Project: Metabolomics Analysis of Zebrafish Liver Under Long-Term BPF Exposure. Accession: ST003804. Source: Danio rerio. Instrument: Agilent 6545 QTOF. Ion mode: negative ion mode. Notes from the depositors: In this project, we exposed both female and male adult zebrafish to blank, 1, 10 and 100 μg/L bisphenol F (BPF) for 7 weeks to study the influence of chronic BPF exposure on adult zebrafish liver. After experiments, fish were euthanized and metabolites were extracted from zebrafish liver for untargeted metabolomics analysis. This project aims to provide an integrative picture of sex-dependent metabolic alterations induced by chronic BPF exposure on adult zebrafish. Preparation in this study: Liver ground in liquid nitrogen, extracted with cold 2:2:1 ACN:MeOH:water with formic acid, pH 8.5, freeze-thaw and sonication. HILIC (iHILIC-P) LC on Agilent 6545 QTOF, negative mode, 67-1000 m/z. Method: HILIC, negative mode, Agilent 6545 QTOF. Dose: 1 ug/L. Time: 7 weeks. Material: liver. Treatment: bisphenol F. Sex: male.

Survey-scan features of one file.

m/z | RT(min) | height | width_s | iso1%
119.0 | 0.15 | 1.2e4 | 6 | -
119.0 | 0.23 | 1.2e4 | 9 | -
119.0 | 0.56 | 1.3e4 | 14 | -
93.0 | 0.61 | 4.0e2 | 9 | -
83.0 | 0.65 | 7.3e2 | 19 | -
77.0 | 0.66 | 7.5e2 | 66 | -
87.0 | 0.66 | 5.4e2 | 9 | -
89.0 | 0.68 | 6.3e2 | 17 | -
256.2 | 0.68 | 4.5e2 | 7 | -
250.0 | 0.69 | 7.7e2 | 27 | -
136.0 | 0.69 | 4.3e2 | 19 | -
169.1 | 0.71 | 6.8e2 | 15 | -
336.9 | 0.73 | 7.9e2 | 15 | -
95.0 | 0.74 | 1.3e4 | 68 | -
143.1 | 0.74 | 5.0e2 | 15 | -
258.9 | 0.74 | 5.0e2 | 15 | -
171.0 | 0.76 | 6.6e2 | 16 | -
101.1 | 0.78 | 4.7e2 | 24 | -
84.0 | 0.79 | 9.0e2 | 27 | -
208.9 | 0.79 | 6.9e2 | 14 | -
173.0 | 0.81 | 2.6e3 | 15 | -
143.1 | 0.81 | 4.9e2 | 16 | -
154.9 | 0.81 | 4.7e2 | 13 | -
104.0 | 0.83 | 1.2e3 | 20 | -
509.3 | 0.89 | 6.7e4 | 5 | 21
507.3 | 0.89 | 1.0e3 | 5 | -
865.5 | 0.91 | 1.0e5 | 5 | 43
473.3 | 0.91 | 6.8e3 | 7 | 25
489.3 | 0.91 | 2.4e3 | 6 | 32
421.2 | 0.91 | 1.6e3 | 6 | -
337.2 | 0.91 | 8.6e2 | 6 | -
535.3 | 0.91 | 8.0e2 | 6 | -
525.3 | 0.91 | 5.7e2 | 6 | -
441.2 | 0.91 | 5.5e2 | 7 | -
381.2 | 0.91 | 4.3e2 | 7 | -
311.2 | 0.93 | 1.3e4 | 6 | 16
325.2 | 0.93 | 1.1e4 | 7 | 16
328.2 | 0.93 | 9.1e3 | 3 | -
339.2 | 0.93 | 6.7e3 | 6 | 20
265.1 | 0.93 | 6.6e3 | 7 | 13
590.4 | 0.93 | 1.6e3 | 6 | 58
747.5 | 0.93 | 1.2e3 | 13 | -
773.5 | 0.93 | 8.4e2 | 5 | -
279.2 | 0.93 | 7.6e2 | 6 | -
793.6 | 0.93 | 7.2e2 | 14 | -
353.2 | 0.93 | 5.0e2 | 5 | -
321.2 | 0.94 | 4.8e3 | 6 | 16
362.2 | 0.94 | 3.7e3 | 6 | 18
297.2 | 0.94 | 3.6e3 | 7 | 16
434.2 | 0.94 | 1.1e3 | 7 | -
315.1 | 0.94 | 1.1e3 | 7 | -
719.5 | 0.94 | 1.1e3 | 5 | 43
388.2 | 0.94 | 1.1e3 | 5 | -
386.2 | 0.94 | 1.0e3 | 6 | -
408.2 | 0.94 | 6.5e2 | 6 | -
390.3 | 0.94 | 5.3e2 | 6 | -
327.2 | 0.96 | 1.7e5 | 6 | 16
834.5 | 0.96 | 2.0e4 | 5 | 38
284.3 | 0.96 | 8.1e3 | 4 | -
605.4 | 0.96 | 5.5e3 | 6 | 34
499.3 | 0.96 | 1.6e3 | 6 | 25
337.3 | 0.96 | 1.4e3 | 7 | -
229.1 | 0.96 | 1.3e3 | 7 | -
331.3 | 0.96 | 9.2e2 | 6 | -
310.3 | 0.96 | 9.2e2 | 6 | -
349.3 | 0.96 | 9.1e2 | 5 | -
911.6 | 0.96 | 9.1e2 | 6 | -
271.2 | 0.96 | 8.5e2 | 8 | -
860.5 | 0.96 | 8.2e2 | 5 | -
360.2 | 0.96 | 7.3e2 | 5 | -
311.3 | 0.96 | 6.4e2 | 6 | -
370.0 | 0.96 | 6.4e2 | 5 | -
355.3 | 0.96 | 5.3e2 | 5 | -
862.5 | 0.96 | 4.5e2 | 10 | -
354.2 | 0.96 | 4.5e2 | 4 | -
357.3 | 0.96 | 4.4e2 | 5 | -
255.2 | 0.98 | 1.5e5 | 6 | 11
279.2 | 0.98 | 6.3e4 | 6 | 13
281.3 | 0.98 | 6.1e4 | 6 | 14
883.5 | 0.98 | 3.0e4 | 5 | 39
301.2 | 0.98 | 2.9e4 | 6 | 15
885.6 | 0.98 | 2.6e4 | 5 | 32
806.5 | 0.98 | 1.1e4 | 5 | 36
303.2 | 0.98 | 9.1e3 | 7 | 21
881.5 | 0.98 | 7.9e3 | 6 | 42
277.2 | 0.98 | 3.3e3 | 3 | 21
857.5 | 0.98 | 2.4e3 | 5 | 49
832.5 | 0.98 | 1.9e3 | 5 | 50
855.5 | 0.98 | 1.5e3 | 5 | 53
909.6 | 0.98 | 1.4e3 | 5 | 47
907.5 | 0.98 | 1.3e3 | 6 | 52
332.2 | 0.98 | 1.1e3 | 7 | -
307.3 | 0.98 | 1.0e3 | 5 | -
267.2 | 0.98 | 8.4e2 | 4 | -
254.2 | 0.98 | 7.9e2 | 8 | -
879.5 | 0.98 | 7.5e2 | 11 | 73
454.2 | 0.98 | 7.1e2 | 5 | -
810.5 | 0.98 | 6.3e2 | 7 | -
820.5 | 0.98 | 6.2e2 | 5 | -
905.5 | 0.98 | 6.0e2 | 4 | -
424.2 | 0.98 | 4.7e2 | 4 | -
249.0 | 0.99 | 4.8e4 | 28 | -
227.2 | 0.99 | 4.1e3 | 8 | 14
241.2 | 0.99 | 1.7e3 | 8 | -
654.3 | 0.99 | 1.6e3 | 6 | 27
378.2 | 0.99 | 1.1e3 | 7 | -
309.2 | 0.99 | 9.8e2 | 10 | -
275.2 | 0.99 | 8.9e2 | 7 | -
555.3 | 0.99 | 6.9e2 | 5 | -
299.3 | 0.99 | 6.6e2 | 7 | -
115.1 | 0.99 | 6.6e2 | 31 | -
297.2 | 0.99 | 6.5e2 | 6 | -
312.3 | 0.99 | 5.8e2 | 5 | -
376.2 | 0.99 | 4.1e2 | 5 | -
293.2 | 1.01 | 7.1e4 | 5 | 11
429.4 | 1.01 | 1.8e4 | 5 | 24
697.3 | 1.01 | 2.0e3 | 5 | -
513.3 | 1.01 | 1.1e3 | 8 | 35
236.1 | 1.01 | 9.9e2 | 5 | -
285.2 | 1.01 | 8.3e2 | 8 | -
269.2 | 1.01 | 7.1e2 | 9 | -
221.2 | 1.01 | 6.5e2 | 7 | -
251.2 | 1.01 | 5.5e2 | 5 | -
786.5 | 1.03 | 3.1e3 | 7 | 46
309.2 | 1.03 | 2.2e3 | 6 | -
536.5 | 1.03 | 1.0e3 | 6 | -
348.2 | 1.03 | 7.1e2 | 6 | -
776.5 | 1.03 | 7.0e2 | 7 | -
772.5 | 1.03 | 7.0e2 | 7 | -
748.5 | 1.03 | 7.0e2 | 7 | -
336.2 | 1.03 | 5.3e2 | 11 | -
760.5 | 1.03 | 4.5e2 | 6 | -
774.5 | 1.03 | 4.4e2 | 13 | -
515.3 | 1.04 | 1.1e5 | 6 | 20
762.5 | 1.04 | 2.5e4 | 7 | 36
790.5 | 1.04 | 1.0e4 | 6 | 36
788.5 | 1.04 | 5.5e3 | 7 | 42
736.5 | 1.04 | 3.3e3 | 7 | 43
746.5 | 1.04 | 2.0e3 | 7 | -
766.5 | 1.04 | 1.8e3 | 7 | 36
738.5 | 1.04 | 1.4e3 | 7 | 37
199.2 | 1.04 | 1.3e3 | 8 | -
822.5 | 1.04 | 6.7e2 | 6 | -
205.2 | 1.04 | 6.6e2 | 8 | -
501.3 | 1.04 | 6.6e2 | 8 | -
93.0 | 1.04 | 4.4e2 | 29 | -
912.5 | 1.06 | 3.2e3 | 7 | 47
938.6 | 1.06 | 2.9e3 | 8 | 53
960.6 | 1.06 | 1.5e3 | 7 | 59
538.3 | 1.06 | 1.1e3 | 8 | 36
346.1 | 1.06 | 1.1e3 | 10 | -
920.6 | 1.06 | 7.5e2 | 8 | 65
239.1 | 1.06 | 7.0e2 | 10 | -
75.0 | 1.06 | 6.0e2 | 43 | -
918.6 | 1.06 | 4.2e2 | 5 | -
866.6 | 1.08 | 2.3e5 | 7 | 42
840.5 | 1.08 | 4.1e4 | 8 | 36
892.6 | 1.08 | 2.2e4 | 7 | 40
850.6 | 1.08 | 1.4e4 | 7 | 39
890.6 | 1.08 | 9.3e3 | 7 | 44
852.6 | 1.08 | 7.1e3 | 7 | 37
864.5 | 1.08 | 3.3e3 | 8 | 56
880.6 | 1.08 | 2.8e3 | 8 | 44
844.6 | 1.08 | 2.7e3 | 8 | 44
876.6 | 1.08 | 1.5e3 | 8 | 48
878.6 | 1.08 | 1.2e3 | 7 | 54
816.6 | 1.08 | 1.1e3 | 10 | 48
802.6 | 1.08 | 1.1e3 | 9 | 50
888.5 | 1.08 | 9.5e2 | 8 | 52
874.6 | 1.08 | 6.9e2 | 8 | 53
848.6 | 1.08 | 6.5e2 | 8 | -
183.0 | 1.08 | 6.4e2 | 10 | -
934.6 | 1.08 | 5.9e2 | 8 | 52
836.6 | 1.08 | 4.4e2 | 6 | -
834.6 | 1.08 | 4.3e2 | 4 | -
820.6 | 1.09 | 1.8e4 | 7 | 35
818.6 | 1.09 | 1.4e4 | 7 | 37
171.1 | 1.09 | 3.0e3 | 7 | -
824.5 | 1.09 | 2.4e3 | 8 | 47
846.6 | 1.09 | 1.7e3 | 8 | 44
804.6 | 1.09 | 1.5e3 | 8 | 40
826.6 | 1.09 | 1.2e3 | 8 | 44
248.1 | 1.09 | 6.1e2 | 8 | -
794.6 | 1.09 | 4.9e2 | 15 | -
828.6 | 1.09 | 4.9e2 | 8 | -
838.5 | 1.09 | 4.2e2 | 11 | -
157.1 | 1.11 | 8.1e3 | 7 | 10
165.0 | 1.11 | 6.5e2 | 9 | -
364.2 | 1.11 | 5.8e2 | 8 | -
115.1 | 1.13 | 5.5e2 | 6 | -
545.3 | 1.13 | 4.4e2 | 11 | -
143.1 | 1.14 | 1.3e3 | 4 | -
260.1 | 1.14 | 5.2e2 | 6 | -
87.0 | 1.16 | 4.7e2 | 32 | -
873.7 | 1.16 | 4.7e2 | 7 | -
531.3 | 1.18 | 5.6e5 | 7 | 24
113.0 | 1.18 | 8.3e3 | 5 | -
529.3 | 1.18 | 3.2e3 | 9 | 33
69.0 | 1.18 | 1.4e3 | 4 | -
498.3 | 1.19 | 5.9e3 | 6 | 25
143.1 | 1.19 | 2.0e3 | 4 | -
220.1 | 1.19 | 1.4e3 | 6 | -
481.2 | 1.19 | 5.7e2 | 7 | -
381.2 | 1.19 | 4.4e2 | 11 | -
155.1 | 1.19 | 4.3e2 | 5 | -
763.6 | 1.21 | 4.9e3 | 7 | 37
185.0 | 1.21 | 2.3e3 | 7 | -
129.1 | 1.23 | 8.6e2 | 5 | -
333.1 | 1.23 | 5.3e2 | 5 | -
524.3 | 1.24 | 5.7e3 | 5 | 25
129.1 | 1.24 | 1.7e3 | 6 | -
650.4 | 1.24 | 1.4e3 | 5 | -
610.4 | 1.24 | 1.3e3 | 5 | -
264.1 | 1.24 | 1.2e3 | 7 | -
506.3 | 1.24 | 9.2e2 | 4 | -
568.3 | 1.24 | 7.7e2 | 4 | -
568.3 | 1.24 | 7.0e2 | 5 | -
262.1 | 1.24 | 6.3e2 | 4 | -
486.3 | 1.24 | 5.9e2 | 4 | -
290.1 | 1.24 | 5.5e2 | 8 | -
484.3 | 1.24 | 4.4e2 | 4 | -
582.3 | 1.26 | 1.6e4 | 5 | 21
628.3 | 1.26 | 1.2e4 | 5 | 28
584.4 | 1.26 | 1.1e4 | 4 | 22
480.3 | 1.26 | 8.2e3 | 4 | 21
547.3 | 1.26 | 3.0e3 | 5 | 26
478.3 | 1.26 | 2.1e3 | 4 | -
602.3 | 1.26 | 1.9e3 | 5 | -
237.1 | 1.26 | 1.7e3 | 9 | 21
599.3 | 1.26 | 1.2e3 | 5 | -
436.3 | 1.26 | 1.2e3 | 4 | -
619.3 | 1.26 | 9.4e2 | 5 | -
352.3 | 1.26 | 7.5e2 | 7 | -
597.3 | 1.26 | 6.9e2 | 4 | -
617.3 | 1.26 | 5.7e2 | 4 | -
500.3 | 1.26 | 5.0e2 | 7 | -
556.3 | 1.28 | 2.5e5 | 4 | 19
540.3 | 1.28 | 1.3e4 | 4 | 22
91.0 | 1.28 | 1.2e4 | 44 | 6
452.3 | 1.28 | 1.1e4 | 4 | 18
580.3 | 1.28 | 7.2e3 | 4 | -
409.2 | 1.28 | 4.8e3 | 4 | -
103.0 | 1.28 | 4.3e3 | 5 | -
570.3 | 1.28 | 3.0e3 | 4 | -
115.1 | 1.28 | 2.0e3 | 5 | -
213.0 | 1.28 | 7.5e2 | 4 | -
514.3 | 1.29 | 9.4e3 | 4 | -
208.1 | 1.29 | 6.1e3 | 4 | -
234.1 | 1.29 | 5.2e3 | 3 | -
242.1 | 1.29 | 2.7e3 | 4 | -
101.0 | 1.29 | 9.9e2 | 5 | -
87.0 | 1.29 | 5.8e2 | 26 | -
498.3 | 1.29 | 4.1e2 | 4 | -
84.0 | 1.31 | 1.9e3 | 20 | -
123.9 | 1.31 | 9.9e2 | 17 | -
125.9 | 1.31 | 8.9e2 | 17 | -
140.1 | 1.31 | 4.9e2 | 9 | -
89.0 | 1.32 | 7.5e2 | 7 | -
169.1 | 1.34 | 1.2e3 | 12 | -
184.1 | 1.34 | 6.5e2 | 9 | -
229.1 | 1.34 | 4.8e2 | 6 | -
214.0 | 1.34 | 4.5e2 | 7 | -
171.0 | 1.36 | 7.8e2 | 16 | -
215.1 | 1.36 | 7.3e2 | 9 | -
705.3 | 1.37 | 3.6e3 | 11 | 30
173.0 | 1.37 | 2.9e3 | 13 | -
154.9 | 1.37 | 4.9e2 | 19 | -
209.0 | 1.39 | 5.8e2 | 23 | -
194.9 | 1.41 | 9.4e2 | 8 | -
560.9 | 1.44 | 8.8e2 | 19 | -
105.9 | 1.44 | 6.5e2 | 14 | -
485.1 | 1.44 | 4.2e2 | 18 | -
337.9 | 1.46 | 5.1e3 | 36 | -
339.9 | 1.49 | 1.8e3 | 36 | -
208.1 | 1.57 | 1.5e3 | 15 | -
157.1 | 1.61 | 5.0e2 | 30 | -
312.2 | 1.67 | 4.7e2 | 11 | -
336.9 | 1.67 | 4.5e2 | 25 | -
101.0 | 1.69 | 1.1e3 | 8 | -
136.0 | 1.69 | 7.5e2 | 13 | -
818.5 | 1.69 | 4.3e2 | 12 | -
866.5 | 1.71 | 3.0e3 | 11 | 53
325.2 | 1.71 | 1.3e3 | 26 | 25
213.1 | 1.71 | 6.4e2 | 9 | -
205.9 | 1.71 | 4.9e2 | 10 | -
790.5 | 1.71 | 4.6e2 | 9 | -
116.9 | 1.72 | 3.2e3 | 15 | 10
199.0 | 1.72 | 7.6e2 | 12 | -
742.4 | 1.72 | 4.8e2 | 9 | -
850.6 | 1.72 | 4.3e2 | 10 | -
834.5 | 1.72 | 4.2e2 | 8 | -
114.9 | 1.74 | 5.3e3 | 13 | -
311.2 | 1.74 | 1.7e3 | 23 | -
238.1 | 1.74 | 5.8e2 | 15 | -
966.0 | 1.74 | 4.5e2 | 39 | -
531.3 | 1.76 | 2.2e4 | 9 | 23
258.9 | 1.76 | 8.6e2 | 12 | -
820.6 | 1.76 | 7.1e2 | 11 | 53
762.5 | 1.76 | 6.0e2 | 12 | 60
892.6 | 1.76 | 5.0e2 | 14 | -
198.0 | 1.76 | 4.8e2 | 6 | -
166.1 | 1.77 | 9.0e3 | 12 | 7
242.0 | 1.77 | 3.4e3 | 7 | 12
113.0 | 1.77 | 2.0e3 | 13 | -
325.2 | 1.77 | 1.4e3 | 4 | 23
293.2 | 1.77 | 6.9e2 | 22 | -
150.0 | 1.77 | 4.2e2 | 55 | -
249.0 | 1.79 | 1.1e5 | 18 | 1
183.0 | 1.79 | 1.3e3 | 15 | -
297.2 | 1.79 | 8.8e2 | 17 | -
763.6 | 1.79 | 8.5e2 | 7 | -
339.2 | 1.79 | 7.5e2 | 33 | -
136.0 | 1.79 | 7.2e2 | 6 | -
101.0 | 1.79 | 7.2e2 | 7 | -
256.1 | 1.79 | 6.0e2 | 16 | -
228.0 | 1.81 | 1.1e3 | 4 | -
97.0 | 1.81 | 8.7e2 | 12 | -
203.9 | 1.81 | 5.8e2 | 11 | -
115.1 | 1.81 | 5.7e2 | 5 | -
582.3 | 1.82 | 4.2e3 | 4 | -
237.1 | 1.82 | 3.2e3 | 5 | 16
584.4 | 1.82 | 2.4e3 | 4 | -
628.3 | 1.82 | 2.0e3 | 4 | -
241.1 | 1.82 | 4.5e2 | 4 | -
556.3 | 1.84 | 9.7e4 | 4 | 18
452.3 | 1.84 | 1.2e4 | 3 | -
547.3 | 1.84 | 1.1e4 | 4 | 28
540.3 | 1.84 | 6.3e3 | 4 | -
480.3 | 1.84 | 6.0e3 | 4 | -
524.3 | 1.84 | 3.3e3 | 4 | -
121.0 | 1.84 | 3.2e3 | 4 | -
409.2 | 1.84 | 2.9e3 | 4 | -
599.3 | 1.84 | 2.8e3 | 3 | -
580.3 | 1.84 | 2.5e3 | 4 | -
129.0 | 1.84 | 2.5e3 | 4 | -
498.3 | 1.84 | 6.9e2 | 10 | -
514.3 | 1.86 | 4.5e4 | 4 | 20
101.1 | 1.86 | 2.7e3 | 3 | -
384.2 | 1.86 | 2.6e3 | 4 | -
117.0 | 1.86 | 2.3e3 | 6 | -
308.1 | 1.86 | 1.6e3 | 4 | -
248.1 | 1.86 | 1.6e3 | 4 | -
496.3 | 1.86 | 1.0e3 | 4 | -
157.1 | 1.86 | 6.4e2 | 18 | -
75.0 | 1.86 | 6.3e2 | 121 | -
91.0 | 1.87 | 1.1e4 | 120 | -
283.3 | 1.87 | 1.4e3 | 114 | -
134.0 | 1.89 | 8.0e2 | 5 | -
81.0 | 1.89 | 4.1e2 | 12 | -
134.0 | 1.91 | 2.0e3 | 7 | -
89.0 | 1.91 | 6.5e2 | 8 | -
556.4 | 1.94 | 1.7e3 | 7 | 28
280.1 | 1.94 | 1.1e3 | 8 | -
408.0 | 2.00 | 1.8e3 | 11 | 21
234.1 | 2.02 | 1.3e4 | 10 | 8
87.0 | 2.02 | 8.6e2 | 15 | -
145.0 | 2.04 | 8.1e3 | 8 | 7
127.0 | 2.04 | 1.0e3 | 9 | -
105.0 | 2.04 | 6.5e2 | 10 | -
498.3 | 2.05 | 6.8e3 | 10 | 26
231.6 | 2.07 | 1.6e3 | 13 | -
672.3 | 2.07 | 1.1e3 | 11 | 37
111.0 | 2.14 | 1.8e3 | 9 | -
83.0 | 2.15 | 2.7e3 | 10 | -
85.0 | 2.15 | 8.1e2 | 11 | -
92.0 | 2.15 | 6.7e2 | 125 | -
539.3 | 2.20 | 8.0e2 | 14 | -
157.1 | 2.22 | 4.9e2 | 11 | -
111.0 | 2.24 | 2.0e3 | 8 | -
224.5 | 2.24 | 6.8e2 | 12 | -
210.0 | 2.24 | 5.8e2 | 9 | -
143.1 | 2.24 | 5.6e2 | 32 | -
250.0 | 2.24 | 5.2e2 | 10 | -
173.0 | 2.25 | 2.2e3 | 39 | 12
185.0 | 2.25 | 9.2e2 | 12 | -
154.9 | 2.25 | 4.7e2 | 28 | -
85.0 | 2.25 | 4.7e2 | 25 | -
103.0 | 2.29 | 1.7e3 | 12 | -
73.0 | 2.29 | 5.3e2 | 7 | -
100.0 | 2.29 | 4.4e2 | 9 | -
163.0 | 2.34 | 5.0e2 | 11 | -
101.1 | 2.34 | 4.3e2 | 25 | -
336.9 | 2.35 | 7.9e2 | 33 | -
208.9 | 2.35 | 6.0e2 | 36 | -
537.2 | 2.39 | 7.4e2 | 16 | -
87.0 | 2.39 | 4.8e2 | 12 | -
195.0 | 2.47 | 4.4e2 | 6 | -
258.9 | 2.49 | 5.3e2 | 42 | -
143.1 | 2.50 | 5.8e2 | 10 | -
157.1 | 2.55 | 5.6e2 | 28 | -
256.2 | 2.55 | 4.3e2 | 18 | -
115.1 | 2.59 | 6.8e2 | 17 | -
147.0 | 2.59 | 4.5e2 | 5 | -
236.0 | 2.60 | 1.3e3 | 12 | -
273.1 | 2.60 | 4.9e2 | 9 | -
220.1 | 2.65 | 1.1e3 | 24 | -
357.1 | 2.67 | 1.8e3 | 15 | 21
143.1 | 2.67 | 5.5e2 | 7 | -
272.9 | 2.68 | 4.8e2 | 99 | -
101.0 | 2.70 | 4.2e2 | 27 | -
